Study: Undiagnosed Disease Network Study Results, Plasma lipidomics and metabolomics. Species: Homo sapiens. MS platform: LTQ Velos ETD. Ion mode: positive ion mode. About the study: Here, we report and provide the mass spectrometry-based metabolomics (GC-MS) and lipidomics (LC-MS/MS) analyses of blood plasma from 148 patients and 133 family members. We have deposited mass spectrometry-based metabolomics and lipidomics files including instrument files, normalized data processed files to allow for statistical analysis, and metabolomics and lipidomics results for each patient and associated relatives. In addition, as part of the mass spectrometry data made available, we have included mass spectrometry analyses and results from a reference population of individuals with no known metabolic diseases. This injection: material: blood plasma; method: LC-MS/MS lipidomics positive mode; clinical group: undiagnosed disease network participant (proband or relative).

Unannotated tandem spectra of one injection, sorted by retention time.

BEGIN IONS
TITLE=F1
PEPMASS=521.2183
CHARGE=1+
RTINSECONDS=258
125.1317 5
237.2573 5
252.9069 5
256.2589 11
282.2367 9
299.1429 5
343.1398 7
355.2882 5
357.0298 6
359.1794 4
361.1030 9
413.7302 8
414.6511 6
415.2708 5
422.9584 7
439.2354 7
447.2819 5
460.9461 13
463.3169 16
475.2382 6
477.2409 5
479.0844 7
485.1606 11
486.2546 5
490.7623 5
502.5349 100
503.4675 64
504.3716 54
END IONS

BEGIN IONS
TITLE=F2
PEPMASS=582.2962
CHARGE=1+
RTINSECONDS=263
165.0309 3
195.0420 38
245.0943 2
313.1204 5
369.1835 14
383.0663 3
439.1287 79
495.1915 100
END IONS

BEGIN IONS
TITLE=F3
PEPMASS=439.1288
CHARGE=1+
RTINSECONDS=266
164.9482 3
195.0074 62
209.0779 2
283.1065 8
313.1384 100
313.8437 2
383.0536 36
END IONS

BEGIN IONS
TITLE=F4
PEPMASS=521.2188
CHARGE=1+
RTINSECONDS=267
121.0849 4
264.3080 9
284.1740 4
291.7705 8
295.2275 4
357.1870 5
363.3283 4
387.3097 4
391.7550 70
400.0346 6
401.2590 5
405.1782 5
413.8014 100
414.8756 9
423.0440 4
428.7868 8
432.7234 7
433.3963 5
458.9535 12
460.4708 4
461.3181 17
475.4240 3
489.1911 8
491.4471 5
502.4470 58
503.3430 65
504.2234 50
512.2546 5
END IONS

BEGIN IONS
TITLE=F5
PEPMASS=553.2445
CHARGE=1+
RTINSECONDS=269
109.0359 6
117.0298 7
127.0340 7
195.0420 30
203.1495 6
220.7970 7
224.2695 6
271.2650 6
339.8967 7
351.0201 10
361.8706 7
366.6572 6
366.8397 7
436.1087 6
439.1279 74
495.1911 100
525.6749 7
END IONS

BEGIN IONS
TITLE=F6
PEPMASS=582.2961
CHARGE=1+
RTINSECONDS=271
165.0312 3
195.0420 36
245.0955 2
313.1202 6
369.1826 16
439.1285 68
495.1915 100
END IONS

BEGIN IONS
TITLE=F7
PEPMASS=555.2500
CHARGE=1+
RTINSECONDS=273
495.2123 41
496.1677 100
497.1782 62
END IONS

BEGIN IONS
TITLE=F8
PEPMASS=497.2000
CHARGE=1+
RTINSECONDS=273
127.0157 10
165.0314 7
179.0469 8
181.0263 27
182.0297 8
183.0305 4
195.0421 71
196.0455 32
197.0466 17
209.0577 5
227.0476 3
245.0941 4
246.0974 3
283.1099 8
284.1133 11
285.1159 5
313.1205 19
314.1240 37
315.1262 16
369.1831 18
370.1866 68
371.1892 44
384.0691 5
385.0709 4
439.1293 19
440.1321 100
441.1345 84
497.1971 70
END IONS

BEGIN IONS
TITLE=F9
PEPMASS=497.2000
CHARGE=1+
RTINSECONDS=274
194.9449 3
369.1145 2
370.0960 11
371.0962 3
439.1183 24
440.0440 100
440.9777 42
END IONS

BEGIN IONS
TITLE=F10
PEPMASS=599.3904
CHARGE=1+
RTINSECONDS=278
166.1388 4
184.0563 49
216.0150 19
298.1165 100
302.1435 8
385.1610 23
459.2645 3
467.2899 13
499.1856 45
500.7999 3
517.0555 5
536.7068 10
537.3293 8
537.9398 2
539.0131 26
543.1141 3
555.3921 2
581.1294 2
590.7925 2
END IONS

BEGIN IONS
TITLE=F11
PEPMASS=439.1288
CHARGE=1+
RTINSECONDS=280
112.9998 2
165.0313 12
189.0314 6
195.0420 100
245.0940 6
283.1098 2
313.1202 20
383.0664 5
439.1287 40
END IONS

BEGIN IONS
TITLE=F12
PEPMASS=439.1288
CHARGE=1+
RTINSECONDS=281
165.0475 5
195.0086 100
245.0926 3
259.0468 4
283.2550 2
313.0971 28
383.0506 35
421.3230 3
END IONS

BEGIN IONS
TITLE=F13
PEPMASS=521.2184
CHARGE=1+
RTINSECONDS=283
225.0549 6
254.1506 6
259.0545 5
264.0968 12
285.1831 5
347.3112 10
351.0877 7
353.8365 4
357.1196 4
366.9934 4
398.0366 5
400.3305 4
403.0844 4
406.4205 9
423.1574 4
435.8957 10
439.5040 6
447.3120 5
461.1247 22
463.2514 9
464.5247 7
476.9778 6
478.4143 6
485.1043 16
494.9189 4
502.4317 77
503.2794 100
504.1908 53
END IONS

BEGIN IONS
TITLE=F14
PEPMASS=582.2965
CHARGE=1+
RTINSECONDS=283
181.0264 2
195.0419 34
245.0947 4
288.8643 2
313.1197 5
369.1831 18
439.1287 76
495.1912 100
END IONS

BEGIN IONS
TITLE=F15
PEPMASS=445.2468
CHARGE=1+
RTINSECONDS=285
122.9824 7
137.1171 6
165.1422 6
177.9074 8
181.0829 7
197.0678 7
289.1444 7
297.1404 8
303.3715 7
313.2223 15
321.2065 9
325.1898 9
341.0964 17
343.3530 8
371.0316 6
382.0386 10
385.0457 17
387.1132 15
391.3597 6
399.2768 13
401.1699 13
403.1090 11
404.2675 7
409.2099 39
415.2919 6
427.2062 67
428.7755 100
437.1886 7
END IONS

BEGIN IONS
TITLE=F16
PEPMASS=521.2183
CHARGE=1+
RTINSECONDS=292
189.1035 6
264.2983 23
279.0131 11
282.2349 7
303.1997 7
329.2031 6
347.2791 12
355.4343 5
357.1733 9
363.3456 7
365.2278 7
419.2950 8
422.9814 8
428.6620 26
433.1453 8
447.2371 5
448.1551 11
458.1466 8
461.0040 27
463.2039 33
475.2401 5
477.0228 5
484.9705 10
489.3898 8
502.4514 84
503.3410 100
504.3105 51
512.7092 13
END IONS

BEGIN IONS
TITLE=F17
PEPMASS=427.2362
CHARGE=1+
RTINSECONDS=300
110.9989 11
128.9673 29
185.0446 12
267.1299 14
269.1410 100
287.1432 12
289.1071 14
313.2101 15
315.1241 24
325.6777 13
328.0034 10
328.9552 13
330.9698 12
333.9454 44
334.8922 30
341.9097 15
343.1823 13
365.0981 17
367.0715 19
369.1436 62
381.3387 10
391.2588 27
399.4723 12
408.4746 38
409.3158 100
410.3115 42
417.9955 18
419.0959 14
END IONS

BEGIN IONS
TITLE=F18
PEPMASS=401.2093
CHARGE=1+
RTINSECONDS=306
101.0586 4
187.1805 2
189.0786 31
199.1389 3
201.1558 3
241.0273 5
245.0743 100
257.1633 5
271.2650 3
299.2617 3
300.2570 6
301.1841 11
313.2790 3
315.8914 3
339.3133 3
341.1989 7
343.2133 8
345.1676 18
359.2969 2
365.2874 4
366.1057 4
369.2011 3
372.4035 3
382.4589 4
383.3198 30
384.2767 9
391.7949 4
392.8018 14
END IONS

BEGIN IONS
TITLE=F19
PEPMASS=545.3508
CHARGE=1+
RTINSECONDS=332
209.1039 7
275.1971 7
357.0984 8
375.1549 8
377.2500 26
387.1064 9
415.0350 18
445.2617 13
446.2124 23
454.1394 13
455.0741 9
457.3405 8
458.5404 17
459.2751 12
460.2031 16
461.2372 8
478.0356 18
478.7059 24
485.0229 71
486.1036 18
487.2510 34
491.1303 19
500.8969 10
509.1021 18
526.3148 7
527.3261 100
528.2314 29
536.3328 12
END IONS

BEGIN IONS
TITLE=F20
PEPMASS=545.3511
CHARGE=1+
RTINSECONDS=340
184.1957 14
239.1442 8
325.2239 11
344.2564 12
346.3314 10
358.2204 18
385.1033 10
435.9828 14
444.0952 29
444.9319 100
446.0254 32
447.2709 8
457.3585 18
460.2460 15
468.3959 13
469.3418 9
472.8544 16
477.9245 10
483.5529 13
484.5099 11
485.1711 63
486.7027 30
487.4082 32
504.6804 10
509.3021 9
513.2108 19
526.5214 24
527.4213 64
END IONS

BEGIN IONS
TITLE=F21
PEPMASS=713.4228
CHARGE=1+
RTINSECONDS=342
159.0228 3
166.1292 3
216.0756 48
242.0587 2
298.1642 85
416.2897 8
499.2668 100
525.3120 2
538.4203 5
581.3215 23
695.6178 3
713.4125 4
END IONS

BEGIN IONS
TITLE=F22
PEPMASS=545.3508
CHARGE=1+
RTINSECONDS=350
158.8028 7
184.0763 19
211.1898 6
237.1081 6
241.2386 8
251.0815 10
309.3033 20
319.2571 8
393.2312 9
399.3539 6
415.1085 18
444.8207 16
447.2061 12
449.0704 8
460.1138 7
469.3507 18
473.3346 11
481.5403 12
485.1695 64
486.2276 44
487.0986 27
488.2344 6
497.3064 7
526.3925 15
527.4036 100
528.3228 9
532.9634 6
536.4446 59
END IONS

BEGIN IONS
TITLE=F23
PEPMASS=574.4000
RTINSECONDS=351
102.0674 34
123.9512 5
124.0807 17
133.0860 100
177.1124 44
178.1197 8
209.1204 7
221.1388 12
299.7384 7
325.0181 7
351.1320 9
352.7353 7
375.1718 66
430.3250 6
431.2346 82
487.2969 49
END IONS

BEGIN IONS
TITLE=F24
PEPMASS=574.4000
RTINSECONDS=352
352.0151 8
377.1075 8
379.1559 8
381.3367 12
389.2292 7
395.3329 8
396.0319 7
400.7657 10
411.4047 6
422.9023 7
431.2784 31
444.5424 7
451.3826 16
452.3992 36
466.4508 7
477.5412 8
487.2339 94
489.2257 7
502.8617 7
515.1967 9
516.3694 7
519.6740 10
520.6041 26
524.7018 100
556.3569 67
557.4194 32
559.1708 16
565.4198 7
END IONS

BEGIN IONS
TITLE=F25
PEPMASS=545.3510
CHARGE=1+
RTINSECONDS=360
184.0881 18
184.8445 9
186.0706 6
342.2570 5
352.2089 6
356.2439 22
372.3977 6
381.0634 6
396.7127 5
403.1242 5
404.6887 5
406.2877 6
411.1855 5
415.3310 10
420.3737 7
423.7652 8
438.8260 16
456.2870 18
460.6646 7
471.3695 5
485.0824 47
486.1812 9
487.3797 10
513.3333 14
526.3306 100
527.3547 37
528.3290 5
536.3291 15
END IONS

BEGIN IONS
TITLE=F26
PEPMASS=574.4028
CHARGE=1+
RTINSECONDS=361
100.9960 5
104.8941 5
133.0860 35
177.1122 13
319.1120 6
375.1721 100
401.8633 5
431.2356 68
440.8574 5
475.5305 5
487.2973 14
END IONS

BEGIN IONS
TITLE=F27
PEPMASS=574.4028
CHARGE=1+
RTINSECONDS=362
202.8990 3
272.8031 3
291.2954 3
312.2374 3
431.1092 16
437.3757 6
459.3126 3
466.5610 4
472.4894 7
481.0131 100
481.7933 22
486.4138 5
487.2204 57
489.1354 4
490.0359 3
507.6022 4
514.4680 3
515.2091 4
516.1588 3
525.4030 3
530.4735 3
531.8549 3
539.3215 3
543.7760 3
555.5640 8
556.3267 15
557.3107 11
565.5758 3
END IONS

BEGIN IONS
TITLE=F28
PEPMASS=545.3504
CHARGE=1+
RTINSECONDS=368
131.8704 10
141.0890 9
183.9575 20
199.1338 10
239.1227 19
311.2890 13
315.1033 9
344.9209 24
355.1418 30
387.4158 9
408.2517 15
415.0422 9
434.2924 10
443.7524 21
457.1694 22
471.2022 22
478.5863 33
484.3833 25
485.1936 86
486.0756 24
493.2841 21
493.9895 26
509.0003 12
510.1063 18
524.2371 36
527.1580 100
528.3519 25
537.2088 18
END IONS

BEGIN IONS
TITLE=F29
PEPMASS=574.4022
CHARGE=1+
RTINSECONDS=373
133.0865 7
172.1137 3
240.1133 3
253.3029 2
279.1492 3
319.1118 4
365.8036 3
370.7509 2
375.1719 100
431.2345 79
487.2963 22
END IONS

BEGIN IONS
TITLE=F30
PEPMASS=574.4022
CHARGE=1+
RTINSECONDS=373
375.0953 6
431.1191 28
466.8285 7
472.4845 7
480.9426 51
481.6748 10
487.1300 100
502.0633 3
514.2120 2
555.2906 3
556.3598 3
END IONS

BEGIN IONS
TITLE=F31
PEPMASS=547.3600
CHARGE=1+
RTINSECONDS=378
197.2052 3
304.3763 3
327.2646 2
340.6701 2
343.3833 3
393.3591 2
400.3481 4
417.1600 5
418.3858 3
427.3683 3
431.3008 2
473.3844 3
480.1724 6
480.8564 5
487.1584 15
488.2935 9
489.3929 2
503.3841 9
510.2883 2
511.4085 2
515.3406 3
528.6146 7
529.4091 55
530.3477 100
538.4113 17
END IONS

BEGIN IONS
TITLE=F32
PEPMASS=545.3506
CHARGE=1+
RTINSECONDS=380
155.1038 4
181.2110 5
184.0716 32
199.0624 3
270.8518 9
283.0032 4
295.2201 4
317.0254 3
336.3157 5
357.2256 14
384.1509 6
397.3510 4
400.8689 8
420.3645 6
448.8076 6
476.4202 8
485.1338 14
486.2581 16
487.3379 64
488.0063 17
491.8087 100
492.5243 6
493.7688 4
509.2011 8
523.2787 5
526.4675 6
527.4180 47
536.3113 10
END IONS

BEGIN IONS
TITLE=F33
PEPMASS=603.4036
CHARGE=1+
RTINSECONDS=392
494.5985 4
503.0473 38
503.7466 9
526.3828 15
532.0360 78
532.6780 12
544.5719 8
545.2392 100
585.2838 3
586.4083 3
END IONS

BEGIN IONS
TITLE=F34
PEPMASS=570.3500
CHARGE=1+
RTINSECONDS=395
104.1068 31
105.1101 7
124.9997 3
167.9798 3
184.0734 100
185.0771 27
186.0779 12
509.2047 9
551.3333 5
552.3376 4
570.3480 9
END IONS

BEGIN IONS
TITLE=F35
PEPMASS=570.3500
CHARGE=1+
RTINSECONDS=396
183.9625 36
184.9923 9
186.0023 2
371.1638 5
509.1076 4
550.2535 3
551.2809 100
552.2597 85
553.3073 7
END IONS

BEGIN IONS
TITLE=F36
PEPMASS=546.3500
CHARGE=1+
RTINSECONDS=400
104.1069 40
105.1102 11
167.9798 3
184.0735 100
185.0770 36
186.0778 21
485.2036 4
528.3357 10
546.3448 19
END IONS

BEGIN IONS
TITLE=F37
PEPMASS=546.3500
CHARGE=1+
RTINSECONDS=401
183.9403 34
184.9564 11
185.9462 3
526.2885 2
527.2360 100
528.2159 56
529.2382 10
END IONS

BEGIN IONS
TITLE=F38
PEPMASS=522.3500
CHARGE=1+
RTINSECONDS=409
104.1069 46
105.1102 14
184.0736 100
185.0773 38
186.0779 28
339.2806 2
504.3358 11
522.3459 26
END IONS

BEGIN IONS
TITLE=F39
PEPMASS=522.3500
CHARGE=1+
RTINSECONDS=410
183.9602 30
184.9746 13
185.9760 6
486.3647 2
502.2556 4
503.2733 60
504.2471 100
END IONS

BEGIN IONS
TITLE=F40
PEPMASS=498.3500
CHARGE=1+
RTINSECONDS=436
104.1069 5
105.1100 2
184.0735 100
185.0771 40
186.0778 34
480.3362 2
498.3463 3
END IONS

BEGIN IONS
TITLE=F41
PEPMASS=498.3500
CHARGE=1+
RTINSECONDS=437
183.9579 100
184.9561 40
185.9659 26
478.2706 4
479.2579 42
480.2261 93
END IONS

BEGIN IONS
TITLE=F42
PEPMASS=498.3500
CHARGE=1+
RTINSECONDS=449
104.1069 37
105.1101 12
184.0735 100
185.0772 36
186.0778 20
479.3331 4
480.3355 8
498.3459 19
END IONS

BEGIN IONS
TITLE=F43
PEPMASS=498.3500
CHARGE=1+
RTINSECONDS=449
104.0449 7
105.0425 2
183.9999 26
184.9922 9
479.2722 100
480.2303 23
END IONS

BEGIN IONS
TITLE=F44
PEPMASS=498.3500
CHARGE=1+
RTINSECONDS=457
104.1069 42
105.1102 13
184.0735 100
185.0772 36
186.0779 25
315.2801 2
479.3340 3
480.3351 9
498.3464 24
END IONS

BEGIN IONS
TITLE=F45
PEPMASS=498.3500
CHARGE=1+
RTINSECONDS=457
104.0590 9
105.0706 4
184.0415 37
185.0515 14
186.0363 6
478.3517 5
479.3513 100
480.3135 83
END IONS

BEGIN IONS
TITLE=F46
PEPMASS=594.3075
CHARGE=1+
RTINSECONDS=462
183.9802 11
240.2867 2
383.7785 2
395.0009 3
431.2117 6
466.7932 2
475.1708 14
478.2166 16
520.0923 3
534.2255 100
535.2338 35
536.4391 3
575.5184 4
576.4473 19
577.3309 5
END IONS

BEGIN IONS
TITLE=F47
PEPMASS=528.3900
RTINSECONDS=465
94.9462 3
104.1069 46
136.1389 3
142.9350 3
184.0734 100
228.1899 3
310.7295 4
312.2134 3
330.1335 3
337.1852 3
460.7568 3
473.6926 3
510.3869 10
520.8639 3
521.8819 3
END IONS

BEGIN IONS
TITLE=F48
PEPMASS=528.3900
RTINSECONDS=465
183.9847 50
498.8411 2
510.3306 100
511.3181 67
END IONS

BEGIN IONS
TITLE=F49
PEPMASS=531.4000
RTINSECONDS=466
183.9458 38
184.9517 14
185.9525 6
511.3562 5
512.3045 66
513.2842 100
END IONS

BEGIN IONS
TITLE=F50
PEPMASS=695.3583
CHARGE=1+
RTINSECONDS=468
227.2520 19
313.2312 15
324.2524 22
409.1676 14
433.4105 16
507.2203 22
523.4183 18
544.6731 17
564.7271 15
565.7827 29
576.7713 17
592.1716 62
608.5333 16
619.1993 19
627.4286 19
636.8226 21
637.4670 18
639.4070 36
642.3519 25
649.3629 16
656.7093 18
659.0363 40
661.3849 24
663.3182 43
668.9611 27
677.4761 100
678.3313 83
686.4915 33
END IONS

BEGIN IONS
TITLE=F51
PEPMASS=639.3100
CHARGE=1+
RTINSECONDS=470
337.0234 4
338.0263 4
339.0306 3
393.0873 5
394.0900 9
395.0920 8
470.1232 2
471.1234 3
525.1757 3
526.1846 14
527.1870 32
582.2463 20
583.2498 100
639.3131 15
END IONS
